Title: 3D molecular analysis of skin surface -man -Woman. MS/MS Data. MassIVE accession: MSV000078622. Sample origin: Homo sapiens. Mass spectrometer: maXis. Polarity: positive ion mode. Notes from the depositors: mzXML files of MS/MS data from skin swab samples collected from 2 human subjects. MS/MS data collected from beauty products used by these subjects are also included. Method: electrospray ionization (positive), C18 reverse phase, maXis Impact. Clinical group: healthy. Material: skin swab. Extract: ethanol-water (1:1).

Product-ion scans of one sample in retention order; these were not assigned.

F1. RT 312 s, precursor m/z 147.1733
#m/z Int.
133.9613 999
131.9987 881
129.1099 749
123.9689 723
128.9879 710
105.9502 539
118.0595 539
131.9596 512
110.9741 500
132.0864 487
82.0355 460
132.1321 184
132.0635 145

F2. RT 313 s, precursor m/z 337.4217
#m/z Int.
244.9910 999
291.1267 999
132.9892 926
198.8682 908
131.0004 890
284.1079 890
171.1105 872
135.1179 835
277.1747 835
225.1028 799
243.1197 799
277.2347 726
335.2095 708
291.9421 672
112.9936 654
262.1490 618
184.0964 599
209.0750 599

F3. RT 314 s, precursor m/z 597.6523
#m/z Int.
595.3481 999
590.3809 566
413.2208 540
193.0582 531
522.2632 487
155.0936 478
386.1163 442
193.1080 425
308.2553 425
307.1872 416
403.8472 416
211.1663 407
134.0815 398
594.9974 398
311.2565 389
195.0511 380
472.0784 380
487.1202 371

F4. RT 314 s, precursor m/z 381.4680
#m/z Int.
190.0537 999
114.0176 944
93.8748 908
301.1664 890
379.2733 872
201.1111 854
125.0551 835
155.1059 799
298.1216 799
131.1145 763
320.1799 708
340.9427 690
239.8147 672
309.2517 654
345.2475 635
223.1222 599
359.2511 581
364.2124 563

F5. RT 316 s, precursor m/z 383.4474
#m/z Int.
381.2578 999
193.0887 581
282.0126 581
237.2579 569
365.0446 557
266.1465 546
241.1323 534
323.2278 534
131.0462 511
184.0642 511
291.1203 500
283.1532 488
331.2218 476
340.8106 464
153.0806 453
237.1109 406
344.2206 406
213.0906 395

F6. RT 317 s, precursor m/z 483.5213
#m/z Int.
424.6906 999
438.9469 967
388.0229 920
348.2563 904
286.1275 888
413.1208 808
467.3049 761
195.0978 745
440.7664 745
290.1671 729
227.1287 697
231.1164 682
305.0984 682
325.2091 682
89.1040 666
295.1847 666
397.1179 666
466.2351 666

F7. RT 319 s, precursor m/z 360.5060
#m/z Int.
320.2156 999
277.1452 981
255.9971 944
86.9404 814
241.2108 814
300.0521 759
148.1069 740
208.0925 722
321.1527 722
255.2368 703
217.1530 685
319.1838 666
262.9974 648
295.1911 555
307.2536 537
358.1960 259
287.1179 241
77.0805 93

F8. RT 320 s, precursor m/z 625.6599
#m/z Int.
340.2893 999
241.7755 981
623.3095 981
102.0690 963
112.0756 963
415.2510 911
201.1112 893
471.2793 876
292.9975 859
119.0868 841
121.0492 841
231.0923 824
420.6939 824
371.2410 806
150.0968 788
437.2062 788
604.6124 788
623.2133 788

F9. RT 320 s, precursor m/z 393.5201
#m/z Int.
375.2928 999
334.1435 921
283.1801 796
290.2418 796
328.6523 796
327.1572 781
211.1231 749
391.2398 702
229.0430 687
160.9160 671
121.0952 656
159.1139 656
391.1571 640
132.0389 624
167.1028 578
391.3264 546
161.9652 421
374.2713 421

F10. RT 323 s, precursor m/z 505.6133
#m/z Int.
503.3049 999
261.7858 365
133.0860 308
218.8867 308
133.1089 303
243.1142 291
503.2569 280
197.0798 274
213.0183 268
214.0330 268
443.3481 263
171.1060 251
281.1282 251
332.1137 245
354.1034 245
335.1995 240
345.2111 240
416.1926 240

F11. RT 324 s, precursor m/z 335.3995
#m/z Int.
276.1661 999
195.0960 765
294.9972 765
276.9768 718
95.0877 687
203.0604 687
299.1503 687
289.1517 672
271.1661 656
104.9875 624
137.1287 624
218.8191 609
333.1409 577
333.2065 577
316.2265 547
227.1621 531
275.2014 531
115.0336 515

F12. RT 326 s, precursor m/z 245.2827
#m/z Int.
218.0131 999
243.0830 954
103.8467 863
227.1919 848
101.0614 817
98.0025 787
191.0152 757
147.1183 681
204.1106 681
205.0812 681
243.2282 636
183.1935 590
135.0396 575
171.1004 560
154.0695 545
243.1513 545
155.0045 530
243.2878 500

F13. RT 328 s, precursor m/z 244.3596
#m/z Int.
242.2826 999
161.8888 608
185.0964 565
227.2211 543
227.2001 521
91.0526 510
128.0609 510
198.0971 510
95.0834 489
183.1686 489
109.0626 456
128.0812 445
160.0661 445
225.1802 445
201.1727 391
203.1219 369
213.1134 337
165.1660 293

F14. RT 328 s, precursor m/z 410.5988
#m/z Int.
151.0462 999
408.6549 917
394.3462 884
332.3337 868
338.3344 835
408.2568 835
278.2355 819
264.1144 803
109.0688 770
252.2292 770
95.0834 753
303.2376 737
236.8867 721
304.9865 721
358.2027 671
337.1719 638
374.3098 638
327.0409 622

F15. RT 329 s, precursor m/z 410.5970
#m/z Int.
376.3127 999
187.0619 775
132.1005 723
377.6785 670
351.1398 657
377.2571 644
165.1280 631
299.1187 591
373.2215 591
247.1449 578
313.0564 578
338.1415 578
159.1112 565
265.9873 565
333.7942 565
264.2378 526
292.2586 526
344.1798 512

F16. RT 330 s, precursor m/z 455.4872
#m/z Int.
409.2231 999
369.2230 934
209.1183 869
204.0763 817
395.2484 778
441.3428 727
117.0696 688
418.1548 649
265.1378 636
350.1450 622
381.6524 622
191.1030 610
350.3009 571
438.3507 571
137.0702 519
344.0359 493
419.3071 480
453.2222 467

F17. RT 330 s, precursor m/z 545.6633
#m/z Int.
528.2919 999
114.1069 984
452.6971 896
260.1589 822
543.7332 822
255.1382 808
324.2050 778
338.2769 764
537.7044 749
221.1323 735
543.2567 735
281.7018 705
503.2679 705
525.3690 705
361.2035 676
361.1203 661
415.2588 661
429.2995 661

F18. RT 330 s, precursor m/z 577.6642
#m/z Int.
575.3090 999
575.3557 367
132.1097 337
412.2152 331
479.2996 313
374.8956 307
522.3132 301
294.1905 295
552.4816 295
393.2239 289
335.2171 283
481.2095 283
543.1580 277
459.2701 271
125.0929 265
331.2072 265
569.8268 265
339.1045 259

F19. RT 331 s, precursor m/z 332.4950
#m/z Int.
296.2941 999
314.3000 795
315.3090 675
212.0756 555
204.0966 500
314.3342 500
270.2834 472
221.0558 463
238.2217 463
255.8289 444
242.0451 425
281.2551 416
289.2295 398
255.1006 388
283.0867 388
295.2364 388
105.0303 379
330.2851 379

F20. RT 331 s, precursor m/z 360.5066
#m/z Int.
132.1025 999
255.2369 740
295.1783 528
210.0578 471
170.1259 452
126.0474 423
167.1107 413
335.0757 413
225.1273 394
340.2861 384
282.2270 365
301.1566 365
177.0597 355
241.1976 355
298.9266 317
356.3123 317
201.1453 308
249.1923 308

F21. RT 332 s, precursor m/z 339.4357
#m/z Int.
337.1047 999
298.2802 658
280.2633 646
317.1777 621
322.2846 573
337.0454 573
257.9049 560
258.0455 560
151.0003 548
277.1424 548
306.1494 548
281.0316 536
175.0269 512
223.0899 500
178.0779 487
142.0702 475
325.2024 475
313.1451 463

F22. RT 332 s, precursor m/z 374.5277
#m/z Int.
255.2327 999
372.3000 328
256.2348 324
372.3204 258
121.1033 238
351.6851 238
308.0742 230
368.1807 199
235.1696 195
255.2659 187
269.2668 187
226.1256 180
270.2691 172
333.1953 168
338.1459 168
133.0975 164
372.3057 164
241.0740 160

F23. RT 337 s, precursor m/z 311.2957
#m/z Int.
142.9379 999
212.9830 880
123.0759 850
149.0211 835
297.9325 835
149.0598 820
194.0797 820
292.0919 806
223.1340 776
160.1318 761
268.9615 730
205.0238 701
223.0062 671
230.0466 671
296.2862 671
212.0171 656
273.0199 656
133.0995 627

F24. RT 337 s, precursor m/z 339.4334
#m/z Int.
337.1042 999
337.2294 221
299.1699 146
336.8218 105
261.3155 101
279.2425 93
109.1043 89
139.1559 87
298.0458 84
305.0912 81
207.0946 75
277.2245 74
274.9631 67
317.2066 67
281.1703 63
317.0543 63
307.2534 62
285.0453 60

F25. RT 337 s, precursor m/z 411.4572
#m/z Int.
409.1943 999
184.0857 331
301.2249 305
226.1041 295
291.2423 264
402.8879 264
181.1655 259
123.0803 254
335.1696 238
371.9890 233
409.3316 233
376.2759 228
327.0234 217
122.0933 197
105.0321 191
340.1165 181
226.9487 176
346.6760 176

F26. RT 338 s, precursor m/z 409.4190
#m/z Int.
192.1883 999
311.1326 944
232.1944 925
124.0912 870
138.0199 870
99.0432 833
338.3318 833
390.2129 833
288.1538 796
152.0434 777
229.0880 777
249.1447 777
341.1338 777
351.1771 777
323.2420 759
323.1812 740
145.1386 722
279.1927 722

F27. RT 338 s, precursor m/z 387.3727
#m/z Int.
191.1070 999
237.1387 759
341.1277 739
136.9199 701
305.1114 673
128.0634 557
295.1332 548
341.1926 519
238.1537 509
369.2765 480
201.1478 452
158.0739 442
385.3191 432
154.9251 423
265.0147 423
323.1115 423
204.8673 413
307.1035 413

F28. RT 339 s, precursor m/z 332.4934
#m/z Int.
321.0706 999
199.0424 941
169.1900 864
149.0601 826
330.1326 826
266.1139 787
311.6673 768
315.3065 768
330.3206 710
330.2158 653
297.2770 634
314.2863 634
316.3214 634
259.1617 595
298.1628 576
326.2144 576
330.1579 576
125.0929 519

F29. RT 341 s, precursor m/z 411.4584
#m/z Int.
379.0833 999
149.0721 881
229.9712 830
202.8926 796
144.0618 762
273.8622 762
387.1412 762
183.9210 745
205.1321 745
306.0895 745
394.2006 694
334.2486 660
237.1413 643
383.0413 643
409.1929 643
254.9189 593
257.0295 593
292.1565 593

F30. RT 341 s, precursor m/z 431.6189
#m/z Int.
326.3041 999
355.1744 553
107.0880 508
429.2642 508
283.2858 491
231.1374 482
305.1260 473
370.3401 464
220.9104 446
394.3192 446
319.2050 437
369.2037 402
282.2798 383
337.2419 357
223.1369 348
268.2572 339
126.9288 321
261.1482 321

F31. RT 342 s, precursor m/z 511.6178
#m/z Int.
468.8241 999
491.8391 999
86.8959 899
377.2763 882
189.1577 866
345.4064 816
471.0714 799
477.3107 799
153.1273 783
309.1781 749
201.1392 733
377.2260 733
339.1520 699
424.2393 699
428.1663 699
163.0710 683
421.3385 683
467.7863 683

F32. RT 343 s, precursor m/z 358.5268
#m/z Int.
322.3065 999
340.3260 451
239.2334 218
323.3087 179
213.1078 151
227.0684 151
313.1371 143
257.2686 141
110.1208 138
285.1485 131
267.2477 128
217.1234 120
148.0825 118
184.0640 118
290.1633 118
313.0737 118
135.0809 113
277.8310 102

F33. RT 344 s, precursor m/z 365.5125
#m/z Int.
363.2429 999
279.1227 859
363.1705 831
165.0869 788
207.0945 760
303.1860 760
265.1472 690
344.1832 690
259.1999 633
305.0250 633
323.1630 633
249.1570 619
324.2190 563
329.2507 563
93.0687 549
124.0800 549
348.2447 535
122.0823 521

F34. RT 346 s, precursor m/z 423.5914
#m/z Int.
320.2921 999
321.2928 889
421.2679 374
311.1996 306
311.1329 294
349.1768 294
404.2383 288
315.0656 282
165.9212 276
386.2289 270
319.8730 257
421.1965 257
91.0507 251
222.9939 251
362.0882 233
381.1193 233
257.0896 227
303.2238 221

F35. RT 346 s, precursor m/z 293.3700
#m/z Int.
160.1318 999
247.1225 364
223.1336 335
255.1726 328
275.2002 321
248.0868 314
93.9228 307
151.1073 307
131.0845 300
251.0889 300
125.0948 271
161.1327 271
193.0854 257
205.1517 235
158.9603 207
165.9956 200
231.1733 178
291.1162 136

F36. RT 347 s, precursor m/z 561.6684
#m/z Int.
213.1189 999
237.9350 774
125.0903 717
447.8528 717
149.0232 703
523.1942 703
187.1403 690
173.1306 675
214.1135 675
542.3498 661
242.1987 633
345.1836 633
457.2795 633
287.1439 619
337.1022 605
367.6826 591
466.8990 591
335.2124 577

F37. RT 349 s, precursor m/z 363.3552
#m/z Int.
361.2339 999
152.1142 527
361.1376 490
360.7830 418
287.1575 409
304.2119 400
345.2429 400
148.0532 372
325.1349 372
303.1423 363
232.0817 336
307.1934 336
321.1589 336
244.9906 318
250.0808 318
170.0707 300
266.1295 291
323.1553 291

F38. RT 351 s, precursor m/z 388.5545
#m/z Int.
269.2435 999
270.2516 273
386.3300 171
268.1292 165
359.2083 154
357.3139 146
228.0794 141
338.0269 141
271.2581 138
213.0404 133
296.2955 122
345.1945 116
330.9707 114
369.2790 114
102.0977 111
352.2916 111
234.9853 108
366.6759 108

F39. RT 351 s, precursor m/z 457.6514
#m/z Int.
352.3201 999
353.3199 497
142.0835 149
283.2779 132
188.0859 128
283.3041 128
308.2874 128
333.0300 124
455.3150 124
299.1555 113
227.0439 111
353.1025 111
193.1241 109
334.1457 107
370.3313 103
366.9579 97
447.6968 97
265.0980 94

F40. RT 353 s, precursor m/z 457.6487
#m/z Int.
352.3176 999
455.2764 258
318.1881 240
353.3242 229
455.2479 218
120.1027 211
417.1776 207
365.2182 193
429.3476 193
427.1241 171
142.0865 164
133.0624 156
283.2862 156
429.3188 156
266.9902 153
201.1245 149
299.1522 149
300.2545 142

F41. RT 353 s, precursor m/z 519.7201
#m/z Int.
160.1321 999
370.3311 934
156.1355 349
199.1008 331
107.0850 313
371.3393 313
435.1972 313
445.0989 313
430.2469 290
161.1332 284
499.3192 278
294.2101 272
251.0918 266
269.2317 266
503.3110 266
506.3645 266
164.1089 260
395.1680 260

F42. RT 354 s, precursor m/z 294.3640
#m/z Int.
160.1316 999
112.0356 518
142.1409 343
237.1135 325
251.0891 325
277.1776 312
147.1662 293
251.7832 293
203.8828 281
144.8269 275
229.1901 256
127.0991 250
227.0893 237
161.1368 225
276.1916 219
277.2159 212
134.1159 200
163.8391 181

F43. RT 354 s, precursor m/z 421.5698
#m/z Int.
318.2749 999
145.1240 447
259.0877 440
327.1671 427
328.0422 381
419.1995 348
218.9243 342
373.1246 335
264.0887 328
296.2825 282
201.9158 276
272.2147 276
97.1022 256
319.1158 256
378.3589 256
319.2793 250
237.2943 243
342.2331 243

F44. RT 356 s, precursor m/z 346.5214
#m/z Int.
328.3191 999
344.3105 592
303.1709 566
327.2536 478
112.0523 460
287.0096 451
295.1603 442
311.3068 442
306.1624 433
281.2643 424
271.1588 416
255.2342 407
306.1276 398
327.1996 398
275.1279 389
272.1196 371
293.2150 371
289.1580 362

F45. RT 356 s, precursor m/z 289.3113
#m/z Int.
235.1659 999
160.1317 980
254.2203 980
233.0925 922
189.9356 826
140.1057 711
99.0273 691
115.0887 691
177.0354 691
215.0526 691
255.2270 519
287.2052 461
107.1429 403
240.8509 96

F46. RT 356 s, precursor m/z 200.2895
#m/z Int.
156.1359 999
163.1446 964
164.0633 947
128.9520 896
163.0048 758
170.1566 638
183.0961 620
147.1228 603

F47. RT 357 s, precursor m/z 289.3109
#m/z Int.
236.1648 999
249.1476 959
287.1883 879
215.0584 839
287.1097 839
233.0898 819
250.1788 819
231.1312 799
159.9731 739
151.1026 719
248.2000 619
250.1505 599
217.1938 539
287.3030 519
271.2276 480
226.2057 300
179.2263 280
179.1464 200

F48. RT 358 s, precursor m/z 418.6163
#m/z Int.
312.3246 999
405.4960 483
257.0964 435
125.1351 419
416.3662 419
241.1599 403
205.0723 395
268.3027 395
310.0674 395
383.2749 395
149.0940 379
358.1505 371
394.9752 363
416.1876 363
342.2039 355
310.8351 347
313.3201 338
360.3114 322

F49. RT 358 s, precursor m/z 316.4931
#m/z Int.
298.3102 999
280.2984 507
299.3127 396
169.8842 270
260.1331 270
275.1247 265
254.2761 227
268.2936 227
269.3042 227
181.1548 222
284.2388 217
299.3457 217
160.0135 198
249.8454 188
314.2788 188
255.0491 183
282.2931 183
225.2761 179

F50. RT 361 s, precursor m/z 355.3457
#m/z Int.
296.2910 999
313.1838 949
331.1933 635
297.3047 367
314.1834 250
337.2743 191
353.2943 191
339.3508 186
333.1831 149
348.1886 139
240.2335 131
285.0945 131
323.1194 131
103.0511 126
282.2860 126
274.9297 121
147.1154 119
205.1375 119

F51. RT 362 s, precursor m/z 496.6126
#m/z Int.
109.1020 999
189.0370 966
232.1303 966
397.2003 966
235.8864 915
374.1401 899
168.0709 883
167.1101 849
350.1853 849
131.0003 816
104.1060 782
124.0799 782
133.0855 782
227.2032 782
476.1978 782
248.1715 749
313.2495 749
396.2015 749

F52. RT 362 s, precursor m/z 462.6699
#m/z Int.
460.3578 999
460.3146 987
443.3214 678
312.3239 620
147.1203 586
159.1160 574
317.2664 528
214.1167 517
276.0195 505
412.1579 505
195.1147 494
370.1826 494
235.1284 482
448.2956 482
365.1426 471
179.1648 459
244.9690 459
289.2080 459

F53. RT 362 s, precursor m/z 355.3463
#m/z Int.
296.2922 999
313.1793 663
338.3412 649
314.1855 412
269.2445 326
331.1919 264
109.1036 240
151.1149 199
349.3149 189
353.2680 185
91.0508 182
186.0345 182
233.2202 175
118.0771 172
279.2424 165
339.3021 161
169.2002 158
209.0347 158

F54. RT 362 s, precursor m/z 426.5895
#m/z Int.
307.2646 999
322.3132 530
109.1022 366
324.2298 353
95.0835 341
424.3030 323
390.2990 292
309.8046 286
362.2174 274
165.1227 268
291.1845 268
421.2975 262
424.3347 262
353.1334 256
159.8071 244
279.1991 244
323.3133 244
372.1956 244

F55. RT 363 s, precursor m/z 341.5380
#m/z Int.
296.2956 999
109.1126 784
297.3282 683
110.9220 645
298.2896 607
312.1589 595
282.2808 569
110.1062 556
297.3017 519
321.2522 519
185.1156 481
93.0668 455
279.1859 405
307.2427 379
321.1702 379
166.0188 367
83.0209 354
314.7836 342

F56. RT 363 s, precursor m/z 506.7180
#m/z Int.
197.0737 999
137.1050 907
406.7631 860
197.1435 845
172.1166 830
494.4016 830
105.0707 784
136.1212 768
100.9952 753
493.7736 753
336.8034 707
177.1148 676
268.3026 676
476.8064 676
356.3339 660
473.3412 660
504.3990 660
279.1493 646

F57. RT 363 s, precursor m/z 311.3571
#m/z Int.
269.7517 999
309.2165 953
135.1156 922
293.2077 860
239.0479 692
289.1576 692
104.1042 630
209.1901 630
277.1449 615
145.1049 599
271.2603 599
293.1673 599
163.1446 569
243.0019 569
227.0775 553
257.1315 538
118.0857 522
93.0706 461

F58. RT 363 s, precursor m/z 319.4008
#m/z Int.
266.0845 999
86.0539 902
299.2010 789
317.2384 789
317.1192 774
301.2179 742
256.1815 725
287.2119 725
317.2773 725
271.1620 693
317.2054 693
200.0147 677
266.1526 677
300.2827 661
192.0199 612
302.8535 612
265.1084 548
301.0832 548

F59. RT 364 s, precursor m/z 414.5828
#m/z Int.
392.1946 999
295.2638 978
226.1698 593
216.9973 583
257.3133 572
362.1794 552
132.9617 541
97.0630 520
325.1404 520
410.2416 520
91.0540 489
305.1188 489
171.1000 479
135.0277 458
349.2330 447
122.1064 427
149.0988 427
288.9173 427

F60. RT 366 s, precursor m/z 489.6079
#m/z Int.
487.2943 999
231.1463 876
358.1411 725
408.0803 712
227.1283 698
298.1590 684
164.1043 671
427.2277 671
215.0700 657
383.1656 602
393.3237 602
236.1463 575
203.1419 561
315.9425 561
317.1638 561
350.2600 561
354.0687 561
426.1550 561
